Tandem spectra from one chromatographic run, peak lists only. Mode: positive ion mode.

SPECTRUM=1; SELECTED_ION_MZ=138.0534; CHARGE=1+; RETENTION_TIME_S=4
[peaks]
52.0322[3],
53.0002[4],
70.9584[3],
78.0302[2],
81.9376[40],
82.9427[4],
93.9788[4],
96.0807[9],
112.9982[2],
138.0563[100]

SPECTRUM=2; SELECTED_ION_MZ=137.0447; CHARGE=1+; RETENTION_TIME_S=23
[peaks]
52.9952[1],
55.0241[4],
56.9596[2],
74.0904[3],
82.0389[3],
92.0455[3],
94.0369[3],
95.0533[4],
96.0739[4],
109.9759[4],
110.0324[4],
119.0297[6],
121.9845[1],
124.0712[4],
137.0426[100]

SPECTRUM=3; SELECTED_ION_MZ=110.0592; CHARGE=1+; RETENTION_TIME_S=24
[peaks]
55.0255[51],
55.0504[9],
56.0463[11],
65.0351[13],
67.0371[21],
70.0234[9],
72.9346[5],
80.0441[12],
80.9607[5],
81.9316[6],
82.0351[12],
82.0603[21],
83.0630[8],
92.0442[12],
94.0252[6],
95.0324[7],
96.0047[19],
110.0566[100]

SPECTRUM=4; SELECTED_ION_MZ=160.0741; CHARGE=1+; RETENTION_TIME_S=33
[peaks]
55.9253[22],
58.0556[24],
61.0736[21],
79.0457[17],
85.0218[23],
91.0414[23],
102.0823[46],
103.0308[26],
115.0431[33],
117.0470[35],
121.0781[15],
130.0566[95],
131.0645[22],
132.0719[100],
133.0713[26],
142.0535[24],
143.0602[31],
144.9531[16]

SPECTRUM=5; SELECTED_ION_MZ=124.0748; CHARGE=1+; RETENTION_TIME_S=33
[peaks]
53.0306[59],
54.0257[66],
55.0467[100],
58.9860[35],
67.9251[31],
70.0561[46],
79.0455[33],
80.0405[60],
81.0510[41],
83.0477[40],
84.0337[34],
95.0421[28],
96.0364[29],
96.0707[89],
98.9542[24],
99.0022[38],
106.0554[43],
109.0405[59]

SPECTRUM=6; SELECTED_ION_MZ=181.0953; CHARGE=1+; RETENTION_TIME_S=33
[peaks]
70.0608[54],
72.0602[56],
97.9592[31],
98.0595[43],
110.9836[19],
121.0542[100],
123.0038[14],
125.0563[17],
126.8848[44],
127.0747[67],
140.1001[15],
152.8958[32],
152.9523[47],
153.0464[29],
163.9634[47],
164.0591[17]

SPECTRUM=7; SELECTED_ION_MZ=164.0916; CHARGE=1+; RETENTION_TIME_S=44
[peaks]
77.0372[10],
107.0847[2],
120.9506[6],
121.0464[4],
124.0396[4],
124.0897[6],
131.0704[12],
148.0791[5],
149.0697[11],
155.0169[8],
164.0905[100]

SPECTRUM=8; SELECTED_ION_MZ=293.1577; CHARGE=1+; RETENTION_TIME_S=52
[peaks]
56.9648[3],
103.0786[4],
134.0795[3],
147.0462[8],
148.0838[4],
164.0393[5],
164.0702[3],
189.0991[12],
201.0493[8],
266.1328[2],
266.8327[11],
268.1359[3],
293.1559[100]

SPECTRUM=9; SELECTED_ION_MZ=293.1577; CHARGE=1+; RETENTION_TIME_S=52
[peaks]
112.0847[27],
113.0667[11],
113.0917[14],
124.0833[7],
129.1081[31],
130.0938[7],
131.0984[25],
147.0420[100],
147.8235[7],
149.0481[12],
214.0957[23],
221.1370[9],
229.1678[5],
235.1179[18],
251.0478[13],
265.0877[13],
275.1460[30],
277.1258[4]

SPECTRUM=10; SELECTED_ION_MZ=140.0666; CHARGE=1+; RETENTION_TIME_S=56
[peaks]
53.0021[10],
55.0507[8],
55.9316[5],
76.0273[3],
80.9913[5],
81.0494[3],
83.9326[4],
84.0761[4],
85.0035[6],
94.0602[5],
96.0754[51],
97.9638[3],
113.9736[4],
114.0099[7],
114.0313[3],
115.0498[12],
117.0655[3],
140.0651[100]

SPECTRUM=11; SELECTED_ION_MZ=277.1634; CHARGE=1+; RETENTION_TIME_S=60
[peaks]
114.0979[27],
147.0444[19],
166.0695[15],
175.1054[9],
206.9658[19],
260.0847[8],
260.1357[25],
261.1132[2],
277.1617[100]

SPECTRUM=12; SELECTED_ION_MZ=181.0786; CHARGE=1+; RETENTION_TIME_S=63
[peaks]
70.0602[27],
77.0304[5],
97.9375[7],
121.0624[5],
127.0481[16],
131.0614[15],
153.0592[9],
153.0934[8],
154.0606[100]

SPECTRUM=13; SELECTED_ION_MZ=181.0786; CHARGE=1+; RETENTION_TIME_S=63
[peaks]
70.0606[26],
84.0397[11],
94.0592[9],
97.0669[5],
98.0579[8],
120.0416[9],
123.0491[7],
125.0662[30],
127.0475[37],
128.0429[14],
129.0496[7],
130.0575[8],
135.8871[9],
150.0601[13],
153.0503[23],
153.0918[14],
154.0587[100],
155.0630[11]

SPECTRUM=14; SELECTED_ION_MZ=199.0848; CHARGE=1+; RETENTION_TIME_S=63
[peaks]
77.0323[12],
140.0581[9],
157.0004[4],
174.0875[5],
181.0676[100],
182.0662[10]

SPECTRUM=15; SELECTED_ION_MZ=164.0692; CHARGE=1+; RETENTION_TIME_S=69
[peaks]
65.0362[5],
96.9415[6],
109.0974[6],
119.0412[4],
136.0719[8],
136.0979[4],
138.1214[6],
139.0853[4],
140.0073[9],
140.0438[5],
146.0540[7],
147.0688[6],
148.0402[3],
164.0659[100]

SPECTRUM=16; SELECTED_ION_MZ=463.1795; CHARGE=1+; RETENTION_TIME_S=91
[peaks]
192.1000[10],
201.0362[13],
220.1751[2],
235.1358[5],
248.1588[3],
259.0582[9],
273.1326[8],
321.1509[3],
327.1770[4],
350.0966[8],
370.8362[6],
409.1064[3],
420.2088[4],
434.0865[5],
445.3298[4],
446.1059[1],
463.1825[100]

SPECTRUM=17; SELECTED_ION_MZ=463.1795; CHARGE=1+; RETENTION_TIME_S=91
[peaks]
83.0052[4],
118.0888[4],
130.0843[8],
221.0127[8],
223.7872[8],
255.0147[9],
258.8328[5],
267.0474[3],
267.1030[3],
274.0991[2],
278.1786[5],
329.9361[3],
336.1896[2],
343.1306[5],
347.1802[4],
382.1557[3],
421.9728[3],
463.1828[100]

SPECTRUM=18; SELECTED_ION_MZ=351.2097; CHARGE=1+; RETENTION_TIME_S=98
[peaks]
69.0677[9],
117.0868[7],
167.0623[8],
181.0806[17],
224.0930[12],
227.1111[15],
230.0238[7],
230.1564[7],
231.1367[13],
234.1207[7],
291.0450[8],
291.1524[7],
293.1631[14],
295.1602[10],
299.1716[7],
333.1958[12],
334.0885[10],
351.2124[100]

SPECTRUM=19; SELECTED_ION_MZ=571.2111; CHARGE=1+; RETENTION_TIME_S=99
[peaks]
131.1242[1],
154.0826[2],
299.0484[4],
313.1040[2],
316.9271[1],
409.1640[5],
437.2099[1],
443.1787[3],
447.1433[1],
462.0720[2],
470.1340[1],
517.0281[2],
529.3123[1],
568.7192[1],
571.2137[100]

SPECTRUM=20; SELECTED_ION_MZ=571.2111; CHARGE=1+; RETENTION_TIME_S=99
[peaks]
87.0412[1],
110.0578[4],
120.0772[1],
160.0364[1],
242.1055[2],
299.0284[7],
329.0252[2],
411.1575[2],
439.2265[3],
452.3512[2],
472.1232[1],
553.3549[3],
571.2102[100]

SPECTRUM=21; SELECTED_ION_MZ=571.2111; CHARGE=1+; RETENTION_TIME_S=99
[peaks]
130.0643[13],
214.0813[7],
257.0605[4],
279.1596[8],
284.1024[5],
289.1059[4],
364.0697[4],
369.2027[12],
385.1284[8],
409.1592[74],
410.1574[12],
411.1646[20],
451.1443[9],
451.1740[7],
489.2709[6],
511.1010[6],
568.0803[4],
571.2078[100]

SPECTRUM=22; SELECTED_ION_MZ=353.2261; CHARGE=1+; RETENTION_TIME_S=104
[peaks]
114.0891[5],
151.1057[4],
165.1109[6],
181.0837[6],
181.1199[5],
203.1420[6],
230.1432[8],
231.0960[6],
274.1044[6],
296.1491[4],
309.0666[7],
309.1727[6],
309.9182[5],
313.0930[6],
322.1070[7],
336.1165[6],
338.0793[4],
353.2249[100]

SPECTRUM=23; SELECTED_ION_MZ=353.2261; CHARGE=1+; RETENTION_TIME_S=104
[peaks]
61.0112[42],
62.0617[57],
67.0559[31],
75.0277[53],
86.0595[33],
97.0973[41],
123.0417[30],
163.0742[31],
165.0890[32],
183.1647[35],
215.1870[36],
221.1096[40],
223.1349[43],
233.1532[31],
295.0530[33],
335.2020[38],
336.0372[31],
353.2274[100]

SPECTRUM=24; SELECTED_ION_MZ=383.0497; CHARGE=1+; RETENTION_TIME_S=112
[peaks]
55.0535[15],
58.0619[12],
67.0153[13],
69.0319[17],
81.0292[23],
95.0841[17],
106.0721[22],
111.0402[35],
135.0519[100],
137.1028[36],
149.0929[22],
164.0304[31],
193.0957[30],
208.1199[19],
209.1126[13],
271.1258[25],
288.1112[17],
337.0851[12]

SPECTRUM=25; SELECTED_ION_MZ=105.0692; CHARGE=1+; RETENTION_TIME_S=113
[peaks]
51.0203[2],
53.0353[2],
67.0135[2],
77.0364[29],
79.0520[16],
80.0591[1],
91.0492[3],
103.0527[5],
105.0676[100]

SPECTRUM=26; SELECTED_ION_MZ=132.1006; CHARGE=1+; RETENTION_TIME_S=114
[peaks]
55.0519[1],
58.0617[2],
59.0428[1],
59.0717[4],
60.0784[2],
73.0258[11],
77.0373[2],
90.9007[2],
91.0539[1],
103.9515[1],
105.0665[5],
106.0696[4],
107.0473[3],
107.0877[1],
115.0723[1],
117.0706[1],
120.0804[1],
132.0988[100]

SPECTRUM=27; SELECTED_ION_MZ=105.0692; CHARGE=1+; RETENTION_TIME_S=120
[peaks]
53.0346[5],
66.0251[8],
67.0434[12],
77.0288[100],
78.0288[5],
79.0417[15],
103.0425[10]

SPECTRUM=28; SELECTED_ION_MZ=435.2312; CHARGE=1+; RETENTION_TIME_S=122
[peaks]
71.0828[100],
85.0204[41],
88.0213[32],
96.0787[24],
97.0582[30],
97.0940[27],
107.0791[35],
124.0785[24],
135.0759[32],
140.0638[60],
149.0895[36],
169.0629[36],
271.9930[26],
293.0637[28],
363.1362[24],
379.2845[26],
393.2481[26],
435.2312[58]

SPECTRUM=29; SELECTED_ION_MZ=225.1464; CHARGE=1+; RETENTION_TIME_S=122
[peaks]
57.0301[76],
57.0647[94],
61.0330[45],
69.0654[100],
70.0348[51],
79.0501[63],
83.0472[55],
108.0520[47],
110.0595[49],
120.0703[75],
122.0684[65],
145.0607[81],
149.0870[45],
164.1425[44],
169.0558[66],
173.0378[86],
200.1315[67],
219.7812[45]

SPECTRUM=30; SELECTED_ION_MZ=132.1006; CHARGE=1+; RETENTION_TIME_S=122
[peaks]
55.0488[5],
58.0617[67],
59.0689[100],
60.0765[53],
65.0383[4],
67.0487[9],
73.0253[39],
74.0545[6],
77.0344[16],
79.0499[22],
81.0674[10],
91.0482[14],
105.0639[18],
117.0512[6],
132.0983[77]

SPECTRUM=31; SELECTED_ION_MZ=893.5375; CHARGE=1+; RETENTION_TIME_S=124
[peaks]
78.0061[1],
400.2401[1],
502.2049[1],
557.2188[2],
600.2997[1],
623.3865[1],
850.2066[1],
890.6113[1],
893.5485[100]

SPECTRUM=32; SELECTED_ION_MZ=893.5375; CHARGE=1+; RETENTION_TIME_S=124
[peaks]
118.0829[1],
160.0318[2],
215.1491[1],
260.0409[1],
502.1195[1],
513.1699[2],
530.1747[2],
536.0370[1],
603.4171[1],
716.4672[1],
775.4797[2],
777.4369[1],
809.0861[1],
888.0335[1],
893.5431[100]

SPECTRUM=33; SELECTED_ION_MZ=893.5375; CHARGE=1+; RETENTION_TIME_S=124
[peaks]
64.9739[2],
220.1336[2],
262.0968[3],
376.2405[3],
381.1689[2],
413.2097[5],
413.2337[2],
465.2827[2],
500.0922[2],
512.2220[2],
522.3375[4],
621.0200[1],
758.5159[2],
775.5048[4],
776.4893[3],
875.5181[3],
877.5035[4],
893.5478[100]

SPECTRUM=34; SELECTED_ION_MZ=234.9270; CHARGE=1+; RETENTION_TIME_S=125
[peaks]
81.0681[35],
105.0653[44],
107.0080[32],
107.0872[52],
111.0427[100],
111.0850[89],
118.9011[46],
124.1182[74],
135.0767[78],
137.0929[44],
145.0974[98],
161.1288[35],
162.0323[53],
165.0391[46],
177.0943[64],
177.1219[28],
208.0868[46],
217.1570[38]

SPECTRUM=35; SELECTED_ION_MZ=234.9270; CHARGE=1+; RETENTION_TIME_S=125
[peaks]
55.0555[100],
57.0674[31],
58.0622[41],
67.0516[41],
68.0531[31],
81.0686[28],
91.0507[48],
93.0667[39],
105.0653[38],
121.0594[37],
122.0559[29],
131.0438[32],
135.0792[28],
135.0956[30],
136.0493[24],
148.1152[23],
178.0579[26],
207.1114[24]

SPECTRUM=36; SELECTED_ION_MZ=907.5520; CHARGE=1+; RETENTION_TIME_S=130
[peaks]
376.2517[1],
494.1189[2],
494.3767[1],
637.3275[2],
775.9474[1],
839.0392[1],
851.5087[1],
886.7360[1],
893.0526[2],
902.3208[1],
902.5701[1],
905.5019[1],
907.5585[100]

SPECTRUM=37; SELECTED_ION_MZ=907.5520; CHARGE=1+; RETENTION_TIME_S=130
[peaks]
140.0611[2],
205.8591[1],
277.1204[3],
332.0445[1],
395.0872[1],
477.2811[1],
526.3143[1],
532.2590[1],
592.1923[1],
708.4106[1],
719.3301[3],
784.0944[1],
789.5128[7],
790.5266[6],
850.2472[2],
889.5181[3],
891.5408[2],
907.5609[100]

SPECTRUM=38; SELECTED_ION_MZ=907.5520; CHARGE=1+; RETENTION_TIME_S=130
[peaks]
164.9259[2],
307.1682[2],
376.2595[4],
388.0194[2],
423.1850[2],
516.3610[2],
576.2795[2],
617.3895[2],
618.3787[3],
730.4857[5],
768.1432[2],
789.5140[8],
789.5443[6],
790.5263[4],
792.9990[2],
889.5288[2],
892.5527[2],
907.5643[100]

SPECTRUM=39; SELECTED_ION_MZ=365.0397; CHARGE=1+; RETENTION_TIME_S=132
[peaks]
81.8697[14],
89.0827[66],
127.1707[61],
133.1095[19],
152.0872[30],
175.1063[71],
177.1377[39],
216.2271[65],
239.1749[12],
259.2296[24],
267.1725[44],
280.2021[51],
335.2344[19],
340.0503[100],
349.2953[26]

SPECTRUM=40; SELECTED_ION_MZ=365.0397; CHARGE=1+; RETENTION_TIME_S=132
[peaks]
67.0748[20],
81.0511[100],
82.0582[26],
89.0796[77],
117.0660[18],
120.0984[11],
121.1189[65],
133.1064[33],
153.1525[37],
159.0956[23],
175.1096[29],
201.0522[14],
207.1939[22],
253.0653[21],
292.1152[9],
321.2995[12],
324.1816[10],
339.0538[28]

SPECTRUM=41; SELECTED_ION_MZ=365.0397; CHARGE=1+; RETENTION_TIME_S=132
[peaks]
69.0506[100],
85.1200[20],
94.0453[64],
95.1044[17],
110.1171[44],
121.1102[8],
136.9543[35],
152.1343[39],
202.1801[45],
256.9895[49],
265.0066[40],
287.0965[50],
297.0408[14],
321.0766[73]

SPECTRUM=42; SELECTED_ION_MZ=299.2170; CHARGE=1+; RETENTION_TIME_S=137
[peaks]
103.0610[34],
105.0666[5],
108.0544[3],
145.1060[16],
170.0531[6],
184.0930[4],
199.1459[9],
201.1616[16],
213.1248[3],
219.1710[3],
252.1345[10],
282.1177[4],
299.2208[100]

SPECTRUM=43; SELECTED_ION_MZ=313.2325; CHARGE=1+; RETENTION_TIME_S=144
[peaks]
311.5037[2],
313.2339[100]

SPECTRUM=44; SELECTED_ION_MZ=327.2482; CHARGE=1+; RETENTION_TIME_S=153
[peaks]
59.0633[5],
137.1348[4],
213.1229[2],
217.0579[12],
327.2486[100]

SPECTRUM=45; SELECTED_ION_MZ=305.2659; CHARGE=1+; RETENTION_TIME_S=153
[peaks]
57.0667[14],
89.0614[60],
124.0830[13],
133.0869[23],
151.0953[100]

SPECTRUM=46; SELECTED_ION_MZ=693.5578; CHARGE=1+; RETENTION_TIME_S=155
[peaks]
59.0479[2],
64.9796[1],
89.0552[1],
131.0473[2],
242.2815[2],
243.2782[2],
288.0932[1],
346.1669[1],
364.2350[2],
417.3481[1],
455.3735[1],
542.1790[1],
563.3237[1],
582.3235[1],
637.2645[1],
659.3975[1],
675.3690[1],
693.5652[100]

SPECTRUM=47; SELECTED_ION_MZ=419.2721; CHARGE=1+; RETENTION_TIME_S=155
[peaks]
71.0821[6],
87.0434[37],
90.0618[3],
99.1144[6],
103.0758[2],
131.0697[8],
133.0869[4],
239.1457[5],
254.1617[2],
322.2715[6],
328.2589[2],
346.1550[3],
363.1687[4],
376.2369[4],
377.2432[4],
405.3326[4],
405.3510[5],
419.2741[100]

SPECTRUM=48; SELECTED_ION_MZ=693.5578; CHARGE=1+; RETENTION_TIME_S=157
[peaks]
303.2226[1],
367.2372[1],
415.2078[1],
496.8576[2],
570.1060[1],
577.8596[1],
637.9487[1],
639.4138[1],
676.4561[1],
693.5621[100]

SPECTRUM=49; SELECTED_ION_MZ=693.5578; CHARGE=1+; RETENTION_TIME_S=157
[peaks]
59.0478[1],
88.9804[1],
101.0962[2],
111.0759[1],
156.1075[3],
173.0864[1],
242.2781[1],
245.1466[1],
255.0804[1],
315.0271[1],
347.2494[1],
363.2077[1],
372.0821[1],
377.3188[1],
561.1225[1],
664.3254[1],
693.5640[100]

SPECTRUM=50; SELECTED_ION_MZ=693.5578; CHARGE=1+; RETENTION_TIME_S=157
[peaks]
57.0684[7],
162.1087[4],
224.1174[1],
284.2685[1],
288.0294[1],
371.1238[2],
394.0764[2],
415.1995[3],
502.2536[1],
505.3408[2],
545.2816[1],
572.3479[2],
600.1126[2],
625.2837[2],
636.3754[1],
640.3280[3],
665.4488[1],
693.5624[100]

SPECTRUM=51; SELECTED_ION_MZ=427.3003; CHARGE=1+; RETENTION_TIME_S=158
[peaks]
89.0627[6],
91.0410[4],
97.0992[6],
147.0620[1],
149.0394[2],
158.9731[2],
173.1305[5],
192.1124[1],
265.2534[1],
271.1935[3],
354.1834[2],
367.8017[2],
395.2197[2],
410.4083[3],
413.2572[3],
424.8798[1],
427.3031[100]

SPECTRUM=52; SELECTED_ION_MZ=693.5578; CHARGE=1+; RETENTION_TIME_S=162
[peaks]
87.0419[1],
99.0755[1],
262.1660[2],
431.1526[1],
636.1356[1],
693.5667[100]

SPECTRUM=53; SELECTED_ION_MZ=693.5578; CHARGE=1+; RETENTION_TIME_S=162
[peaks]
169.9944[1],
190.0951[1],
199.0513[1],
210.1887[1],
222.1755[1],
256.1864[2],
339.1317[2],
341.0131[1],
365.1345[3],
396.1129[2],
467.3204[2],
536.2690[1],
541.1497[1],
553.8520[1],
633.5710[1],
693.5598[100]

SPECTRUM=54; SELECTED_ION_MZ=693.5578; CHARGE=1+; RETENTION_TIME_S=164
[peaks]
153.1328[1],
256.2918[1],
287.8250[1],
346.0378[1],
453.2200[1],
491.2779[1],
547.1591[1],
641.3198[1],
656.7278[1],
663.2438[1],
689.4794[1],
693.5644[100]

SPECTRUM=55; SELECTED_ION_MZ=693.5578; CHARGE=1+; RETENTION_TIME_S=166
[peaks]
457.2873[1],
680.3349[1],
693.5642[100]

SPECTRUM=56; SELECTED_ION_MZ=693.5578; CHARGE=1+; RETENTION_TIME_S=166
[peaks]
253.1761[1],
259.2019[1],
675.3840[1],
693.5648[100]

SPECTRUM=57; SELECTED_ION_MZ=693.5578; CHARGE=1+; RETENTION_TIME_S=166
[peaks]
85.0991[1],
105.0688[2],
119.0165[1],
157.0612[2],
191.0633[1],
202.0835[1],
231.1270[1],
243.2012[1],
268.2021[1],
311.2609[1],
355.2784[1],
401.2771[1],
417.2116[1],
640.3604[1],
641.3323[1],
650.3472[1],
689.3610[1],
693.5667[100]

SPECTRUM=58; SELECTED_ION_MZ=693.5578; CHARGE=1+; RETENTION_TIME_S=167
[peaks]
165.1624[1],
243.2840[1],
348.0105[1],
549.4241[1],
690.4593[1],
693.5631[100]

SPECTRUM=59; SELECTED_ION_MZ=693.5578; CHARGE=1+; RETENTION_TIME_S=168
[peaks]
83.0459[1],
87.0477[1],
131.0489[1],
177.1055[1],
242.2827[2],
265.1070[1],
281.0471[1],
289.9343[1],
335.1055[1],
449.3624[1],
458.3716[1],
536.9752[1],
572.3879[1],
610.5700[1],
636.4196[1],
690.7865[1],
693.5638[100]

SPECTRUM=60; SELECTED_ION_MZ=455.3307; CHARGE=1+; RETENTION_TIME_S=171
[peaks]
455.2740[1],
455.3349[100],
455.5405[2]

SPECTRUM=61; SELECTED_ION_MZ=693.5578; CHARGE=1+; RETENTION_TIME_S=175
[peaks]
59.0468[1],
59.0606[2],
87.0417[1],
235.1516[6],
258.2989[2],
271.1149[3],
379.2414[3],
469.3553[1],
536.3342[3],
544.8391[2],
562.0751[2],
591.3255[2],
649.4107[2],
677.3375[1],
690.0714[1],
690.5401[1],
693.5591[100]

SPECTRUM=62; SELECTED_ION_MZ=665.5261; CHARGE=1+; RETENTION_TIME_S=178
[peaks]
57.0329[3],
57.0679[2],
77.0422[1],
99.0774[2],
135.1133[1],
211.1322[1],
219.1716[1],
284.1742[1],
309.1328[1],
313.2701[1],
317.1990[1],
327.2791[1],
341.0190[2],
341.2940[1],
409.2962[1],
411.2906[1],
553.3475[1],
665.5330[100]

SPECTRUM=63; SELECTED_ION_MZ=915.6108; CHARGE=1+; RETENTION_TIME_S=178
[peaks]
109.0987[2],
203.1001[1],
762.6232[2],
871.3469[1],
880.7319[1],
915.6172[100]

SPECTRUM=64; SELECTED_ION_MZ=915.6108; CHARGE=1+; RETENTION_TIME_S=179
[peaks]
59.0602[2],
101.0548[2],
101.0975[2],
109.1001[2],
548.2584[1],
551.4134[2],
618.3777[1],
691.5316[2],
744.4324[3],
755.5344[1],
786.6495[1],
819.5981[2],
897.4653[1],
901.6551[2],
909.1877[1],
913.0392[1],
913.9484[1],
915.6186[100]

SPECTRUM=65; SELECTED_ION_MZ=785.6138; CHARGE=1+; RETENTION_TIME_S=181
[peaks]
73.9603[2],
95.0816[5],
105.0697[3],
109.1028[3],
187.0774[4],
201.1705[2],
203.1781[3],
205.1935[3],
217.1899[3],
219.2076[3],
227.1122[3],
231.2137[3],
245.2214[3],
251.1041[3],
457.2962[3],
635.4857[3],
648.4890[2],
785.6216[100]

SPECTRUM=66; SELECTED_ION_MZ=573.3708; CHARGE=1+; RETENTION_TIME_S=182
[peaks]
129.0521[3],
185.0908[15],
201.1001[5],
297.1523[1],
355.0554[2],
405.3798[2],
485.4021[1],
523.8453[3],
555.3613[5],
571.0397[2],
573.3749[100]

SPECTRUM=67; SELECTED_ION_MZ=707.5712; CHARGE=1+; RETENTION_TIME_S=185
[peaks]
82.9988[1],
111.0147[2],
181.1280[2],
594.3011[1],
607.3870[1],
663.4450[1],
707.5804[100]

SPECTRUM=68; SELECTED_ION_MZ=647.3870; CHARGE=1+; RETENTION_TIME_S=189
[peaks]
73.0282[1],
105.0739[8],
129.0492[5],
391.1789[1],
425.1862[3],
527.3293[1],
643.5479[1],
645.1714[1],
647.3950[100]

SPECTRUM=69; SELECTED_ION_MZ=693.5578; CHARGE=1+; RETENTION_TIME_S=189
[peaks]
400.2503[1],
693.5660[100]

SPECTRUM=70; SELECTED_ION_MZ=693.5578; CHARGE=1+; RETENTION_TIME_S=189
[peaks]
87.0433[3],
114.0626[1],
121.0652[1],
232.0876[1],
311.2869[1],
537.0531[1],
665.7836[1],
691.0774[1],
692.0416[1],
693.5646[100]

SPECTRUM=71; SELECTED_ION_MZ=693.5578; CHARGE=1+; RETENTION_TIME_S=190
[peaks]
385.3335[2],
435.2192[1],
437.2293[2],
691.7148[1],
693.5647[100]

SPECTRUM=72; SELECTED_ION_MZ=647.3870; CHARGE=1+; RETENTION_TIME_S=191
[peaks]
343.6745[1],
355.0620[5],
391.2182[3],
429.0870[3],
429.1096[2],
605.3436[3],
616.5138[1],
631.4417[4],
643.8025[2],
647.3934[100]

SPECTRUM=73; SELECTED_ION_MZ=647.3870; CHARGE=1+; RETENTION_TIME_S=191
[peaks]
150.0750[19],
213.1449[9],
275.0964[3],
341.3083[5],
355.0810[6],
391.2073[30],
392.1917[5],
392.2160[5],
392.8288[2],
414.3200[2],
531.3655[3],
588.4913[4],
615.3067[7],
619.3866[6],
647.3889[100]

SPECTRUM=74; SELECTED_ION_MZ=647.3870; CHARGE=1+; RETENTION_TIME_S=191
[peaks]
69.0678[15],
72.0812[17],
81.0726[15],
154.0749[17],
187.0802[13],
207.0280[11],
218.9303[15],
222.1188[9],
235.0465[16],
251.1034[12],
266.1723[12],
291.1073[15],
306.2733[9],
357.2284[9],
391.2075[55],
392.2079[21],
601.5473[12],
647.3922[100]

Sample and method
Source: Antarctic bacteria
MS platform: Agilent QTOF
Treatment: sodium nitroprusside (SNP)
Project: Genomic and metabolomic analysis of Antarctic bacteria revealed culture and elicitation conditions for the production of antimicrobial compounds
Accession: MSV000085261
